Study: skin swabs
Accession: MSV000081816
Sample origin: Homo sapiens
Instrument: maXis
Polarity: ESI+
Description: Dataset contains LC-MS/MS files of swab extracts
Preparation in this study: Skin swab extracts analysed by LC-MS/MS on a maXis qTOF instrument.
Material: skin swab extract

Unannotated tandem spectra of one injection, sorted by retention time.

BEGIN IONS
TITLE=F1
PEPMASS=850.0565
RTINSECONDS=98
808.007 100
850.045 26
431.940 19
675.981 18
809.012 14
175.997 13
299.935 13
319.936 9
746.997 9
360.955 9
254.964 8
809.979 8
769.512 8
656.007 7
339.937 6
790.590 6
405.823 5
563.933 5
807.927 5
END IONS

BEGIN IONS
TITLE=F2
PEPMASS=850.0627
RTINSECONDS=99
807.996 100
628.810 25
809.074 25
553.001 24
808.998 23
451.938 19
228.121 17
278.973 17
359.935 16
793.780 13
622.041 12
348.957 12
641.814 11
470.950 11
810.006 11
588.895 10
808.884 10
353.964 7
END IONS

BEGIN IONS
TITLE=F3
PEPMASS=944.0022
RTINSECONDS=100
943.992 100
424.792 23
718.545 17
722.752 15
822.619 15
744.865 14
877.507 13
540.737 10
788.796 10
879.681 10
536.186 7
534.756 4
END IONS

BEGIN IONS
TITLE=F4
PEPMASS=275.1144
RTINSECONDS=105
257.229 100
231.113 90
159.414 26
END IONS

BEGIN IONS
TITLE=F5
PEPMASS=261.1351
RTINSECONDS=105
261.138 100
132.103 33
84.961 18
235.146 15
163.145 13
130.968 13
END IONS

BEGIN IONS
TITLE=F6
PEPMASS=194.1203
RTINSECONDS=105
194.119 100
172.978 35
124.967 27
130.964 22
136.924 22
151.953 21
135.043 19
END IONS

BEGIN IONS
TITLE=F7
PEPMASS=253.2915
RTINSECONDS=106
207.123 100
191.043 26
219.175 20
234.997 15
239.106 11
239.231 11
239.754 8
END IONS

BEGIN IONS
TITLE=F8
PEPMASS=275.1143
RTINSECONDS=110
275.112 100
209.124 10
170.126 9
214.123 5
273.165 5
END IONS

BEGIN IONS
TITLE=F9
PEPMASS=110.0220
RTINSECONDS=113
98.514 100
107.520 36
110.021 26
99.015 17
99.530 13
99.948 7
END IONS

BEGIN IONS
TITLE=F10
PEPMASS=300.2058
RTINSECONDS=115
283.176 100
239.243 20
133.087 18
209.116 17
157.980 14
130.089 14
85.102 13
183.118 13
253.131 12
259.870 12
283.241 12
258.253 12
284.160 10
219.207 9
282.013 4
END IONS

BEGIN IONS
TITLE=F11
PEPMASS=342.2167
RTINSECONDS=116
297.154 100
174.993 24
304.013 23
133.087 19
326.036 18
168.996 17
258.105 15
275.130 12
END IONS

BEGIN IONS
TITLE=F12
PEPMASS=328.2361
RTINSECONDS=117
283.176 100
328.234 83
103.040 22
240.130 22
309.087 20
200.073 19
133.084 18
246.190 18
310.207 17
209.113 16
215.096 14
284.174 13
213.091 13
190.979 11
221.120 10
239.120 9
END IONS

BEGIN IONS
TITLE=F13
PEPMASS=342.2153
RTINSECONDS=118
342.212 100
157.052 69
297.148 63
298.148 62
279.856 59
195.124 55
110.070 53
323.078 50
296.131 22
87.090 19
232.870 9
END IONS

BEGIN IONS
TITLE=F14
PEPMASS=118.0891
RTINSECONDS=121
118.086 100
118.120 34
118.367 4
END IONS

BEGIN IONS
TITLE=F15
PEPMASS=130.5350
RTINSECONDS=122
113.965 100
110.020 80
95.049 48
113.061 45
END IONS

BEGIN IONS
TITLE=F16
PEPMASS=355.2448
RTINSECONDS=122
310.189 100
116.077 41
133.080 30
311.189 25
248.148 22
296.039 22
159.117 22
204.124 20
160.094 17
310.240 17
292.174 16
226.959 16
338.209 15
249.152 14
312.185 14
196.989 12
140.907 12
282.775 8
310.679 7
311.284 4
END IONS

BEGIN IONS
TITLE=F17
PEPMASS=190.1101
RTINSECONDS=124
190.108 100
144.101 34
149.953 21
149.971 17
173.089 16
135.078 15
166.114 15
167.976 14
171.066 14
145.085 14
172.097 9
END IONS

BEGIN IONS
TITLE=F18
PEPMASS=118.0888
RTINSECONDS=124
118.087 100
117.956 11
END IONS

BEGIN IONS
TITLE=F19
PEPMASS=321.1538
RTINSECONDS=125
319.134 100
321.150 61
319.164 34
143.999 32
303.138 28
281.033 25
123.130 23
207.983 12
END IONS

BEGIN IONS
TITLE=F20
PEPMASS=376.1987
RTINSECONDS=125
339.725 100
116.070 99
228.115 98
258.116 82
315.156 69
284.048 57
374.298 56
302.122 53
195.015 21
312.197 18
END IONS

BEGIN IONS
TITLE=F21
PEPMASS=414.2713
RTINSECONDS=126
414.270 100
387.282 11
221.129 9
398.259 9
145.075 9
176.188 9
132.102 9
220.150 9
274.071 8
106.049 8
222.830 7
224.169 7
257.084 7
310.203 6
341.160 6
END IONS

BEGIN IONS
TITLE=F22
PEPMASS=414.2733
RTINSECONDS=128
414.269 100
281.105 27
218.111 25
220.154 21
391.886 20
201.104 20
216.989 15
227.109 15
264.224 14
174.994 14
371.195 14
320.059 14
228.127 13
397.130 13
174.073 12
98.065 9
127.039 8
131.006 4
226.194 4
361.375 4
354.824 3
END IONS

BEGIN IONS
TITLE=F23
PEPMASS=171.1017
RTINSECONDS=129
108.092 100
144.105 95
126.093 93
131.926 84
150.012 84
END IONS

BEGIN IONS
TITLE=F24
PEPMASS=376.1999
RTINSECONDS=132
275.082 100
313.204 79
374.218 69
339.258 61
306.879 57
348.194 56
374.159 55
228.121 39
296.137 33
110.075 24
END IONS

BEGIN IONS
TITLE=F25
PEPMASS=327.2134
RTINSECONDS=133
310.178 100
311.132 53
311.190 42
103.075 30
133.084 29
213.154 28
325.261 23
282.196 23
311.889 23
172.035 21
105.018 20
310.247 20
284.132 18
295.169 17
311.099 16
308.210 16
286.279 15
265.125 8
281.324 6
124.040 6
END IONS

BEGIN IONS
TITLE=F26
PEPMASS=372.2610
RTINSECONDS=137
372.259 100
327.203 98
133.087 21
354.214 19
328.204 13
355.154 9
177.110 7
134.089 5
270.840 5
227.127 4
357.162 4
310.191 4
283.174 4
370.247 4
END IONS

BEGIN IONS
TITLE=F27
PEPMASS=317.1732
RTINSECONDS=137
187.112 100
169.105 45
300.124 41
188.133 37
130.053 36
190.138 34
213.110 34
263.152 27
298.891 22
189.126 17
299.920 15
300.034 10
299.142 8
91.970 7
205.932 7
299.693 5
END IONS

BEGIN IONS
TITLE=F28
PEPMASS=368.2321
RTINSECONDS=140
218.138 100
368.228 67
262.178 55
174.112 32
350.215 27
245.130 24
354.212 23
351.158 22
282.205 20
274.882 19
175.116 18
175.136 17
123.104 17
327.198 16
326.228 16
248.090 15
263.164 15
333.160 14
219.141 14
351.214 11
306.199 11
272.861 10
159.106 9
366.240 9
END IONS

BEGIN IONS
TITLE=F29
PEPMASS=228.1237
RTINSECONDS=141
228.120 100
169.979 19
208.983 19
211.097 16
186.954 16
150.030 15
130.066 14
185.990 13
141.964 6
211.022 4
END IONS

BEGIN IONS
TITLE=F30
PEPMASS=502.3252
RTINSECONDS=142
502.322 100
220.154 12
264.180 11
352.235 6
175.117 5
457.236 5
150.105 4
411.925 4
463.925 4
107.052 4
279.119 4
132.085 4
369.218 4
286.079 4
219.134 4
429.166 4
82.039 3
176.122 3
203.140 3
131.092 3
396.257 3
486.251 3
177.109 3
336.191 3
308.201 3
468.221 3
471.300 3
113.061 3
END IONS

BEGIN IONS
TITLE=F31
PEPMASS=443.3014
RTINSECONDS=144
398.238 100
204.123 27
399.245 25
292.175 23
336.198 14
248.151 9
220.152 8
428.248 8
380.224 7
116.028 5
167.069 5
321.175 5
338.016 5
END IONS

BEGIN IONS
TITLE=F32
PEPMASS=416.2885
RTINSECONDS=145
416.285 100
371.231 30
398.232 11
372.230 9
204.124 8
373.251 6
133.090 5
413.973 3
369.060 3
351.200 3
221.129 3
283.173 2
369.231 2
244.150 2
381.203 2
160.095 2
356.208 2
328.207 2
337.016 2
END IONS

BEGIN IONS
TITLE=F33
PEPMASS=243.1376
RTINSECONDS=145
243.135 100
197.127 57
132.102 44
225.124 29
143.109 15
86.099 13
87.096 11
229.140 11
178.014 9
198.129 7
224.146 5
END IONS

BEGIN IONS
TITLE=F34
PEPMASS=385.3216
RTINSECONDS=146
340.262 100
371.227 90
322.250 25
341.259 19
323.254 17
177.113 15
209.165 11
133.087 8
89.063 7
227.174 7
368.230 6
86.061 5
115.109 4
339.209 4
END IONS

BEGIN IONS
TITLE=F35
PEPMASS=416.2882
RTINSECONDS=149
416.287 100
371.227 63
398.241 37
399.244 11
372.238 10
177.116 8
327.199 6
133.088 5
217.092 3
370.246 3
292.180 3
225.103 3
294.204 3
END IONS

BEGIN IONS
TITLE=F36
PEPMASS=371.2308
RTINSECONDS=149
371.232 100
133.086 43
89.060 40
177.114 15
227.169 9
99.041 7
257.109 6
195.062 6
334.865 6
265.204 5
357.069 5
228.927 5
193.132 4
337.272 4
135.024 4
221.143 4
155.981 3
328.200 3
195.123 2
END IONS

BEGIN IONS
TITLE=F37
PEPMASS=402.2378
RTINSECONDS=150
385.205 100
103.041 33
386.208 21
133.085 13
147.067 9
367.198 7
131.072 7
177.113 6
209.135 5
175.101 5
191.092 5
341.205 5
87.048 5
387.219 4
221.134 4
281.158 4
131.126 4
END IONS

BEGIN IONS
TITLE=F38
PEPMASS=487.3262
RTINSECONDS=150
442.270 100
443.267 28
204.125 16
414.270 14
292.175 13
248.147 10
472.266 9
336.207 9
264.179 9
380.229 6
424.260 6
257.252 6
444.276 5
208.955 4
292.092 4
END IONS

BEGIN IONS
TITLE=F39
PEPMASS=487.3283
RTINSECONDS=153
442.266 100
279.157 73
472.276 73
116.072 58
174.117 54
131.066 47
218.142 47
159.092 43
444.278 43
452.278 41
338.224 41
465.711 40
158.965 39
191.119 38
217.101 36
403.212 33
470.265 31
175.094 31
472.328 31
473.261 31
485.244 29
283.168 29
294.147 28
457.281 28
473.320 28
452.239 25
204.114 24
190.850 24
END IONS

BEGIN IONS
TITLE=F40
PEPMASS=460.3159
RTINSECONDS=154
460.312 100
415.255 25
442.271 9
416.254 5
177.114 5
133.087 4
417.259 4
89.062 3
414.258 3
388.948 2
91.065 2
221.130 2
182.100 1
457.348 1
338.218 1
220.877 1
458.264 1
443.265 1
327.195 1
422.925 1
END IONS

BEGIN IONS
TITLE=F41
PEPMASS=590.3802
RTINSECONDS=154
590.374 100
575.261 11
183.106 8
478.261 8
576.059 8
531.988 8
388.111 7
280.067 7
373.214 7
490.077 7
308.201 7
397.266 7
176.127 6
553.297 6
323.217 6
210.138 6
442.295 6
523.236 6
551.626 5
549.368 5
555.880 5
438.229 5
467.181 5
396.274 5
561.329 5
485.038 4
231.145 4
492.872 4
END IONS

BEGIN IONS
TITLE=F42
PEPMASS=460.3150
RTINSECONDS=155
460.310 100
415.255 25
442.259 7
416.255 7
133.087 4
458.285 2
177.111 2
417.271 1
221.138 1
414.270 1
239.149 1
323.172 1
283.172 1
END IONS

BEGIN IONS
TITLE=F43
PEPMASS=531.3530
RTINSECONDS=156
486.289 100
487.295 20
292.172 16
336.200 14
204.122 9
248.147 9
380.226 8
424.252 5
458.295 5
220.149 5
116.074 4
293.184 4
488.304 4
234.127 4
517.299 4
END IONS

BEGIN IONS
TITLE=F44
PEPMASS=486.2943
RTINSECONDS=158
486.291 100
248.148 48
336.198 43
292.172 41
380.227 21
204.123 17
160.091 13
265.798 13
469.278 13
261.936 12
391.936 12
425.278 12
249.168 11
412.503 11
452.280 11
322.167 10
441.300 10
468.272 10
279.141 10
442.252 10
383.243 9
337.208 9
460.305 9
308.238 9
484.788 9
293.171 8
355.169 8
407.945 8
END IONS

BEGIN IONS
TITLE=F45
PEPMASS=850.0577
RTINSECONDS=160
807.999 100
808.994 41
847.732 34
850.065 27
416.960 22
339.945 21
299.919 20
333.129 19
292.970 18
581.935 18
364.233 18
360.240 18
543.945 17
808.148 16
637.131 16
675.957 15
245.935 15
407.240 15
473.980 14
735.446 14
534.723 14
631.404 12
809.049 12
581.986 12
837.053 11
587.756 11
655.407 11
693.989 11
END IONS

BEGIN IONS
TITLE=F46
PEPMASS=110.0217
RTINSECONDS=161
110.021 100
87.007 94
83.049 61
98.918 10
END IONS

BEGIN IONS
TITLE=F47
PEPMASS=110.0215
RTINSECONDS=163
98.512 100
110.020 35
91.684 7
END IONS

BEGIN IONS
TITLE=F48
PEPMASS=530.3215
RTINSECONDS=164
292.175 100
336.202 67
248.150 43
264.181 34
337.207 32
514.284 28
380.227 28
204.122 27
293.164 26
274.873 26
467.951 26
502.320 26
129.050 23
415.272 23
400.036 21
432.083 18
306.187 18
382.238 17
249.154 17
105.093 17
473.184 16
205.131 16
385.283 16
471.884 15
424.258 15
443.282 15
227.078 13
133.085 13
END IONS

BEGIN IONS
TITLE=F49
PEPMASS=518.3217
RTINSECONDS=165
518.321 100
474.258 25
500.314 24
514.243 23
501.320 20
473.272 16
128.951 15
379.083 14
459.280 13
516.497 12
251.148 12
232.157 12
503.310 11
219.118 10
404.250 10
238.128 10
283.172 10
516.011 10
207.094 9
329.210 9
323.166 9
501.072 9
321.929 9
368.016 8
516.291 8
480.095 7
397.234 7
453.340 7
END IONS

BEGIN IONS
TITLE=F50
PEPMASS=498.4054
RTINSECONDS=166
453.344 100
454.348 33
435.332 24
209.167 11
322.250 8
455.353 5
436.334 5
340.265 4
228.160 4
END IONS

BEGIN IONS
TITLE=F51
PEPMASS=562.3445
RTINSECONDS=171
562.340 100
547.329 89
544.341 69
177.111 50
349.186 36
189.088 33
178.134 30
89.059 28
297.239 28
517.280 28
506.901 27
133.084 26
518.293 26
236.084 24
484.050 22
395.239 21
503.655 20
508.028 20
549.795 18
119.071 17
498.351 17
145.097 17
351.141 16
518.144 16
359.170 15
269.142 15
414.272 14
484.196 14
END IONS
